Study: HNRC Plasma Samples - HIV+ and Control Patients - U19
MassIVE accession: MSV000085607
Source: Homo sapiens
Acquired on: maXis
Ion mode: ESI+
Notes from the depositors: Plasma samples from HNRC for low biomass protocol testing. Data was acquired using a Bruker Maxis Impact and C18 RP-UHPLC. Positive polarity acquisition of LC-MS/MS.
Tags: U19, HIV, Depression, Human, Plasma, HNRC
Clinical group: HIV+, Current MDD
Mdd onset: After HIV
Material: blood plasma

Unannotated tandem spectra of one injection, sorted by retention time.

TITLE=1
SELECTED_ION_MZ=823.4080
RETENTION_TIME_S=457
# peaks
341.209=1 | 823.409=100

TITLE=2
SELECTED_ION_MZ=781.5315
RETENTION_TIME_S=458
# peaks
481.237=5 | 781.531=100

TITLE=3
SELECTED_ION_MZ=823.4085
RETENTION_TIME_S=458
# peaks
823.186=1 | 823.409=100

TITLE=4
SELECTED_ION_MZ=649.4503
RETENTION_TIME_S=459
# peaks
89.060=1 | 327.274=1 |
649.450=100

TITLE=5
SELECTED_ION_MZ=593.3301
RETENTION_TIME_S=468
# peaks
591.372=5 | 593.330=100

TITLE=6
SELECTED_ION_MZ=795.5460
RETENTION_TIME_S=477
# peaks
793.493=4 | 795.544=100

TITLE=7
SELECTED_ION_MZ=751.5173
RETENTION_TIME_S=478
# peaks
89.060=2 | 491.384=2 |
493.392=2 | 749.385=1 |
751.517=100

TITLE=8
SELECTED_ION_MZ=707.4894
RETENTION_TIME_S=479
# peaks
315.156=1 | 355.225=1 |
425.220=1 | 644.011=1 |
705.839=1 | 707.491=100

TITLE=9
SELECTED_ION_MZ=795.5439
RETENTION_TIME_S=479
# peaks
286.987=4 | 425.217=5 |
679.322=4 | 793.473=4 |
795.542=100

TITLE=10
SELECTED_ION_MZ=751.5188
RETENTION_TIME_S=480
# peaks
493.395=3 | 751.518=100

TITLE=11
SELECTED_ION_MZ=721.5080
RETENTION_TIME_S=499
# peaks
719.451=2 | 721.506=100

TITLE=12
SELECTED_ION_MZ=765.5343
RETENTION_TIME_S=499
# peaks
765.408=4 | 765.535=100

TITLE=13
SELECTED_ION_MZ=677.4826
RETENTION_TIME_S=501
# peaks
461.286=1 | 677.482=100

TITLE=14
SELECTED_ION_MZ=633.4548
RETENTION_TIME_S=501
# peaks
597.360=1 | 633.455=100

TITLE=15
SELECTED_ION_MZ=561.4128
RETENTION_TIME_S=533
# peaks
165.092=14 | 175.151=4 |
337.237=4 | 339.245=8 |
340.248=4 | 403.359=6 |
427.360=4 | 445.371=4 |
559.131=100 | 559.399=11 |
561.414=36

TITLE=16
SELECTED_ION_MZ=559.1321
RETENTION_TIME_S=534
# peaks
165.095=2 | 207.031=2 |
223.064=5 | 224.062=2 |
225.052=3 | 226.065=2 |
227.038=1 | 283.059=2 |
285.004=2 | 286.011=3 |
287.003=3 | 299.062=3 |
301.066=4 | 302.065=2 |
337.236=1 | 339.254=2 |
356.069=4 | 357.072=5 |
358.067=3 | 359.067=2 |
373.096=2 | 559.130=100

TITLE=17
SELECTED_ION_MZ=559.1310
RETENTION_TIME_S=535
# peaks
80.950=2 | 223.065=5 |
225.055=4 | 226.055=3 |
282.050=2 | 285.010=3 |
287.006=2 | 299.066=2 |
300.065=3 | 301.065=4 |
337.236=2 | 356.076=5 |
357.068=6 | 358.064=3 |
557.379=3 | 559.130=100

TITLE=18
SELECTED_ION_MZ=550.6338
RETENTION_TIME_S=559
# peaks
236.174=4 | 269.173=7 |
298.344=4 | 547.460=4 |
550.629=100

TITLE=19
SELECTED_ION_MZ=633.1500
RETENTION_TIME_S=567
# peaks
80.948=2 | 149.044=3 |
223.061=4 | 224.069=3 |
225.046=4 | 268.003=2 |
282.051=3 | 284.816=2 |
286.011=2 | 299.055=3 |
300.062=2 | 301.064=4 |
355.068=7 | 356.077=4 |
357.063=9 | 358.068=4 |
359.029=3 | 371.103=2 |
372.097=3 | 575.426=2 |
597.432=2 | 633.149=100

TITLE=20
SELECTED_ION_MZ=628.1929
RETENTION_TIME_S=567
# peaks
73.048=9 | 223.064=56 |
224.066=8 | 225.046=18 |
267.000=15 | 281.052=14 |
285.010=40 | 286.009=9 |
297.081=6 | 299.062=42 |
300.062=14 | 301.064=6 |
341.020=8 | 355.070=100 |
356.071=39 | 357.068=22 |
359.028=21 | 360.027=6 |
371.102=21 | 372.105=11 |
373.098=7 | 429.091=8

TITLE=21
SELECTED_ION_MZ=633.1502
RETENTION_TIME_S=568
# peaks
167.056=2 | 223.065=7 |
224.066=4 | 225.061=4 |
226.040=1 | 285.012=3 |
286.014=2 | 287.010=3 |
299.065=4 | 300.066=3 |
301.060=4 | 355.071=7 |
356.072=4 | 357.067=9 |
358.074=2 | 359.034=1 |
359.066=1 | 360.032=1 |
361.025=2 | 372.102=1 |
373.101=1 | 633.150=100

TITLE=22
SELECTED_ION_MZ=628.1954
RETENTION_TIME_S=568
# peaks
73.048=7 | 149.046=8 |
167.054=8 | 223.064=50 |
224.065=11 | 225.043=24 |
266.999=13 | 281.051=13 |
285.011=38 | 286.011=10 |
297.083=6 | 299.063=50 |
300.063=10 | 301.062=8 |
341.017=10 | 355.070=100 |
356.072=30 | 357.067=22 |
359.030=21 | 371.102=18 |
372.101=7 | 429.089=9

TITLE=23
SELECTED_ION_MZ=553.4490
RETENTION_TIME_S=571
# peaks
83.087=5 | 95.088=6 |
115.074=9 | 123.117=5 |
147.119=4 | 159.118=4 |
161.134=5 | 175.149=9 |
179.144=4 | 223.062=7 |
245.226=11 | 343.264=7 |
355.071=9 | 391.358=5 |
393.350=5 | 517.423=7 |
517.461=5 | 535.441=10 |
550.631=100 | 551.320=8 |
551.428=5 | 551.632=51

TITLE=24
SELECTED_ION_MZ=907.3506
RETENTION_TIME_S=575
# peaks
375.153=1 | 515.200=1 |
886.369=1 | 904.385=1 |
907.351=100

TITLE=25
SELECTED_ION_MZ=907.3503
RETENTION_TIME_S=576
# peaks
119.088=1 | 284.814=1 |
515.194=1 | 575.454=1 |
768.283=1 | 769.294=1 |
886.374=2 | 887.371=1 |
903.375=1 | 907.351=100

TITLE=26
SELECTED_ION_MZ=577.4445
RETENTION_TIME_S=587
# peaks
97.101=2 | 109.100=5 |
119.086=3 | 123.116=3 |
125.099=4 | 135.116=2 |
139.111=3 | 159.117=3 |
161.133=3 | 245.224=3 |
249.220=2 | 279.234=3 |
295.187=10 | 297.204=100 |
298.208=16 | 303.231=3 |
353.266=3 | 523.448=2 |
560.478=3 | 561.482=3 |
575.432=11 | 577.444=100

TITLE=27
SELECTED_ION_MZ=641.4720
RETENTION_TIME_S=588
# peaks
325.209=5 | 359.214=5 |
361.232=100 | 362.237=17 |
641.471=37

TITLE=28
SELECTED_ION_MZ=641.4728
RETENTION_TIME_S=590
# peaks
284.808=6 | 343.225=5 |
359.218=6 | 361.232=100 |
362.233=16 | 641.471=66

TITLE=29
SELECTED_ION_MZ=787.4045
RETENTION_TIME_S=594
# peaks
284.817=10 | 285.816=6 |
339.251=22 | 340.259=12 |
342.771=5 | 617.485=6 |
619.489=100 | 620.494=42 |
621.495=6

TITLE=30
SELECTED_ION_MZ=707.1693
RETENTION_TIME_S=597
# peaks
184.892=1 | 223.063=4 |
283.051=2 | 285.008=3 |
287.005=1 | 297.085=1 |
299.058=4 | 300.065=2 |
301.062=4 | 343.013=2 |
355.068=8 | 356.071=6 |
357.068=9 | 358.070=3 |
359.028=5 | 360.026=2 |
361.030=5 | 372.104=2 |
373.096=2 | 429.084=2 |
431.090=3 | 707.168=100

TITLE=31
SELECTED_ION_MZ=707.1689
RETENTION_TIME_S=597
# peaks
223.065=3 | 224.067=4 |
225.056=3 | 281.052=2 |
285.013=3 | 299.063=5 |
300.063=4 | 301.060=3 |
355.070=5 | 356.070=7 |
357.068=7 | 358.068=4 |
359.029=3 | 360.028=2 |
361.027=4 | 371.098=2 |
372.101=2 | 373.102=3 |
429.091=2 | 430.090=2 |
431.085=2 | 707.168=100

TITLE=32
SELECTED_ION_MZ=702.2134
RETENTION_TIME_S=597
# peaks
149.046=9 | 167.056=8 |
223.064=50 | 224.065=9 |
225.043=19 | 266.999=11 |
281.051=14 | 285.010=25 |
297.083=10 | 299.063=44 |
300.063=10 | 341.018=14 |
355.070=100 | 356.072=37 |
357.069=22 | 359.029=39 |
360.029=18 | 361.023=10 |
371.101=24 | 372.103=9 |
429.088=23 | 430.087=9

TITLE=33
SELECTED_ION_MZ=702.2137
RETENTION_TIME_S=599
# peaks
73.049=9 | 149.043=7 |
223.065=47 | 224.066=7 |
225.043=15 | 266.999=10 |
281.051=10 | 285.012=25 |
297.082=10 | 299.061=46 |
300.063=11 | 341.016=17 |
355.070=100 | 356.072=28 |
357.069=24 | 359.030=41 |
360.030=11 | 361.025=8 |
371.100=26 | 372.101=9 |
429.089=20 | 430.092=10

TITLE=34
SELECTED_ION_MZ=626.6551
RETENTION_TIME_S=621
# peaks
125.993=3 | 190.904=4 |
292.939=3 | 351.961=4 |
352.963=4 | 355.069=5 |
393.973=4 | 413.976=3 |
414.975=4 | 415.967=3 |
477.001=3 | 477.992=8 |
478.987=4 | 479.993=3 |
541.011=15 | 542.013=12 |
559.021=7 | 560.025=4 |
622.033=4 | 623.033=100 |
624.034=92 | 625.036=14

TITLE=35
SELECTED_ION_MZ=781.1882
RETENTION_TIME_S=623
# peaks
223.063=6 | 225.053=4 |
284.811=4 | 286.012=5 |
287.006=5 | 299.059=7 |
300.066=4 | 301.060=5 |
342.778=5 | 355.072=9 |
356.075=7 | 357.070=15 |
359.029=4 | 360.030=5 |
361.023=3 | 371.102=9 |
372.105=3 | 373.102=8 |
374.105=4 | 430.090=4 |
431.087=5 | 781.188=100

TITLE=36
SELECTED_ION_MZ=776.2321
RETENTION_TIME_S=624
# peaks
223.063=29 | 225.048=7 |
281.052=13 | 285.011=19 |
286.015=7 | 297.085=13 |
299.062=44 | 300.059=10 |
301.059=8 | 341.020=15 |
355.070=100 | 356.072=32 |
357.069=16 | 359.030=30 |
361.028=8 | 371.101=37 |
372.101=13 | 415.037=7 |
429.088=22 | 430.087=14 |
431.092=11 | 445.124=11

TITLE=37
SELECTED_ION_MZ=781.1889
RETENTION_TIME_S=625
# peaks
223.064=6 | 224.063=3 |
225.050=3 | 283.048=2 |
285.012=5 | 286.017=3 |
287.008=3 | 299.063=8 |
300.061=5 | 301.059=6 |
355.071=12 | 356.072=11 |
357.069=16 | 358.068=3 |
359.028=5 | 360.027=3 |
361.029=5 | 371.103=5 |
373.098=5 | 429.092=2 |
431.090=4 | 781.188=100

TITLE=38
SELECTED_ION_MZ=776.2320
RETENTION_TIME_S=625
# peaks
167.056=8 | 223.064=32 |
224.063=9 | 225.043=9 |
281.050=15 | 285.010=18 |
297.083=10 | 299.062=41 |
300.063=12 | 341.018=10 |
355.070=100 | 356.070=39 |
357.069=20 | 359.029=34 |
360.028=10 | 371.100=31 |
372.102=9 | 373.095=8 |
429.087=20 | 430.090=10 |
431.086=7 | 445.120=9

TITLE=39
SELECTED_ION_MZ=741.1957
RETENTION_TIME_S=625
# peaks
73.048=9 | 147.066=14 |
149.045=36 | 167.056=35 |
221.085=17 | 225.043=30 |
239.095=27 | 281.052=40 |
282.053=12 | 285.008=10 |
299.063=100 | 300.064=23 |
301.060=15 | 341.017=15 |
344.979=18 | 355.072=23 |
359.027=43 | 360.029=20 |
361.027=10 | 415.038=29 |
416.034=14 | 429.089=12

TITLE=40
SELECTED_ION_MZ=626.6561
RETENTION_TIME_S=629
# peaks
190.902=10 | 223.061=7 |
267.939=4 | 299.061=4 |
351.958=5 | 355.072=6 |
393.974=4 | 394.971=4 |
395.982=5 | 416.956=4 |
475.991=4 | 478.001=6 |
478.989=6 | 540.010=8 |
541.010=20 | 542.015=5 |
559.016=6 | 560.016=4 |
622.023=5 | 623.031=100 |
624.034=84 | 625.042=7

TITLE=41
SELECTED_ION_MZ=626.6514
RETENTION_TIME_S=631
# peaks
124.083=4 | 190.903=9 |
223.066=5 | 247.939=4 |
284.815=3 | 285.007=5 |
332.962=5 | 343.218=8 |
355.071=8 | 393.976=3 |
476.995=4 | 477.987=7 |
478.992=4 | 540.010=8 |
541.007=12 | 542.015=9 |
559.028=5 | 622.031=7 |
623.031=100 | 624.034=86 |
624.371=3 | 625.036=6

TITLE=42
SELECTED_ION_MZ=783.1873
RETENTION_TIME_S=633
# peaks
284.809=6 | 358.066=5 |
781.186=100 | 783.186=65

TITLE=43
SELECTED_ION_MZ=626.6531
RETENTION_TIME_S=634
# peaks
123.042=4 | 124.087=4 |
190.903=8 | 223.064=8 |
290.923=4 | 344.218=4 |
355.069=5 | 356.068=4 |
394.962=4 | 414.981=4 |
456.988=3 | 477.996=5 |
479.000=5 | 540.024=8 |
541.011=13 | 542.014=12 |
559.996=4 | 622.043=6 |
623.032=100 | 623.467=3 |
624.033=98 | 625.037=11

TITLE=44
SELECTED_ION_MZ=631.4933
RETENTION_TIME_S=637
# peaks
223.066=6 | 281.054=7 |
285.014=8 | 293.135=6 |
339.253=7 | 353.268=17 |
355.062=11 | 357.067=10 |
359.033=7 | 629.506=6 |
631.489=100

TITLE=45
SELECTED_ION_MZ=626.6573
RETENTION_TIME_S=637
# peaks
190.901=12 | 225.045=6 |
285.011=4 | 290.927=4 |
355.074=12 | 395.977=4 |
413.981=6 | 415.972=4 |
458.999=4 | 477.994=8 |
478.990=4 | 479.987=4 |
540.008=5 | 541.009=18 |
542.013=13 | 559.024=7 |
560.022=4 | 622.028=6 |
623.031=100 | 623.966=5 |
624.035=74 | 625.039=10

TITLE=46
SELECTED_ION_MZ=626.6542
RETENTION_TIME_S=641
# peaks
190.901=5 | 223.066=6 |
285.015=4 | 333.954=4 |
355.069=9 | 356.078=4 |
393.970=4 | 413.977=3 |
415.977=4 | 416.980=3 |
455.992=5 | 476.999=4 |
477.999=5 | 478.990=5 |
540.014=4 | 541.009=15 |
542.021=10 | 559.022=5 |
622.028=6 | 623.033=100 |
624.035=100 | 625.041=14

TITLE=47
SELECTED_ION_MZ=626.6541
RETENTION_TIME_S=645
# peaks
190.902=6 | 223.064=6 |
285.013=9 | 288.946=5 |
299.059=7 | 331.959=6 |
355.066=13 | 371.104=5 |
393.962=6 | 413.982=5 |
414.975=5 | 455.993=6 |
477.989=8 | 478.990=9 |
540.008=9 | 541.011=16 |
542.008=9 | 559.014=6 |
622.030=11 | 623.032=99 |
624.034=100 | 625.040=12

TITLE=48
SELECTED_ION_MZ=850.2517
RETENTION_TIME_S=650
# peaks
223.065=22 | 225.042=7 |
281.051=11 | 285.009=15 |
297.083=10 | 299.063=38 |
300.062=6 | 341.018=10 |
355.070=100 | 356.071=32 |
357.070=22 | 359.030=35 |
360.028=11 | 371.101=46 |
372.102=14 | 373.095=10 |
415.037=6 | 429.089=27 |
430.089=11 | 431.087=8 |
445.120=16 | 446.117=6

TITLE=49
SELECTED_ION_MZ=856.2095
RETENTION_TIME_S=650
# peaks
223.064=11 | 225.061=7 |
285.015=7 | 287.005=8 |
299.061=18 | 300.065=12 |
301.061=13 | 355.071=47 |
356.072=30 | 357.070=52 |
358.069=17 | 359.030=16 |
359.069=8 | 360.032=9 |
361.027=15 | 362.028=7 |
371.100=15 | 372.105=13 |
373.099=22 | 431.087=10 |
432.086=8 | 856.208=100

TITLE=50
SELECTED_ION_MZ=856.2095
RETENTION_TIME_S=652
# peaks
223.063=18 | 285.012=12 |
286.011=9 | 299.062=16 |
300.064=17 | 301.061=18 |
343.015=9 | 355.072=61 |
356.071=43 | 357.070=55 |
358.070=28 | 359.029=19 |
359.069=13 | 360.030=16 |
361.026=14 | 371.102=17 |
372.103=21 | 373.099=21 |
431.088=17 | 432.085=8 |
447.118=8 | 856.208=100

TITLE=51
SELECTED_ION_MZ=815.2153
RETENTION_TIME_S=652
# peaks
149.046=23 | 167.055=16 |
221.086=10 | 225.045=14 |
239.097=35 | 267.001=14 |
281.052=21 | 282.051=9 |
285.010=25 | 286.009=9 |
299.062=72 | 300.063=22 |
301.061=8 | 341.022=9 |
344.978=11 | 355.070=100 |
356.070=27 | 357.067=20 |
359.028=29 | 360.032=10 |
415.039=20 | 418.996=11

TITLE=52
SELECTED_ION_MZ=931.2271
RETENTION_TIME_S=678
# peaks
223.065=7 | 299.064=15 |
300.064=9 | 301.062=11 |
355.070=23 | 356.071=26 |
357.070=44 | 358.070=23 |
359.029=11 | 359.069=9 |
361.026=14 | 362.030=9 |
371.102=9 | 372.103=9 |
373.101=11 | 374.098=9 |
429.092=9 | 430.087=14 |
431.088=12 | 432.085=11 |
929.226=100 | 931.228=82

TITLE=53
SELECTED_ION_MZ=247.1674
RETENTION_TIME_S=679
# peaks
80.949=4 | 83.061=4 |
107.061=3 | 124.087=100 |
125.091=11 | 135.973=5 |
148.086=22 | 149.091=3 |
165.114=10

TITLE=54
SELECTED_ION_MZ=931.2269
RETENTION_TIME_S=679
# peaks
223.063=8 | 224.068=7 |
282.053=8 | 299.063=20 |
300.061=10 | 343.010=10 |
355.070=36 | 356.072=30 |
357.071=33 | 358.071=17 |
359.027=10 | 359.066=8 |
361.030=14 | 362.022=10 |
371.100=11 | 372.109=15 |
373.098=13 | 374.095=11 |
431.087=13 | 447.123=8 |
929.223=100 | 931.221=90

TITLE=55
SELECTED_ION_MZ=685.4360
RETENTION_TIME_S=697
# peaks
685.436=100

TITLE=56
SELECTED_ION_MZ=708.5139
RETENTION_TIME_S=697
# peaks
132.989=4 | 137.060=3 |
175.036=3 | 209.080=4 |
337.162=3 | 439.205=10 |
440.208=6 | 495.217=4 |
495.266=84 | 496.271=18 |
497.270=7 | 551.263=5 |
551.329=99 | 552.331=29 |
553.335=8 | 607.390=100 |
608.393=39 | 609.400=6 |
663.453=83 | 664.455=38 |
665.467=9 | 708.524=5

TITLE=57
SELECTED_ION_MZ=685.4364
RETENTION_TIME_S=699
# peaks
685.436=100

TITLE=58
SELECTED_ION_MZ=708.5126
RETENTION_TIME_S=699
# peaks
307.118=1 | 383.144=1 |
439.205=12 | 440.209=3 |
495.267=89 | 496.273=29 |
497.274=5 | 551.329=100 |
552.331=36 | 553.333=6 |
554.339=2 | 607.391=96 |
608.267=1 | 608.322=1 |
608.395=44 | 609.398=9 |
610.403=2 | 663.338=1 |
663.454=81 | 664.457=35 |
665.461=10 | 708.513=2

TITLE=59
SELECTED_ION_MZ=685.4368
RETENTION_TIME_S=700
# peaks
685.437=100

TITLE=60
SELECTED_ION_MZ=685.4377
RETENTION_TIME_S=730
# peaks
90.978=4 | 123.042=4 |
132.985=6 | 156.987=4 |
158.963=6 | 162.052=6 |
175.034=4 | 176.066=4 |
226.951=5 | 411.238=4 |
683.443=4 | 683.640=6 |
685.438=100

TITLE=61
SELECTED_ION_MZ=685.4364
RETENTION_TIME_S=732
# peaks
90.977=11 | 158.965=12 |
162.998=5 | 205.044=7 |
216.924=10 | 226.952=10 |
354.968=5 | 683.433=11 |
685.434=100

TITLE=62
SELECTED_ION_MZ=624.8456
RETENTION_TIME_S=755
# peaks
90.977=1 | 125.992=1 |
156.984=1 | 158.964=2 |
204.973=1 | 216.924=2 |
217.079=2 | 226.952=3 |
289.944=1 | 291.938=2 |
351.964=2 | 353.953=1 |
393.970=3 | 415.977=1 |
455.988=2 | 475.990=1 |
477.992=6 | 540.006=17 |
541.014=2 | 558.015=3 |
622.031=100 | 623.033=18

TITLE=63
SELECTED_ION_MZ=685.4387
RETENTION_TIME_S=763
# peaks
106.966=7 | 123.041=6 |
132.990=6 | 140.974=6 |
148.984=7 | 158.964=16 |
175.034=15 | 176.065=6 |
216.923=8 | 223.093=7 |
226.954=17 | 275.048=7 |
339.142=7 | 683.525=5 |
685.436=100
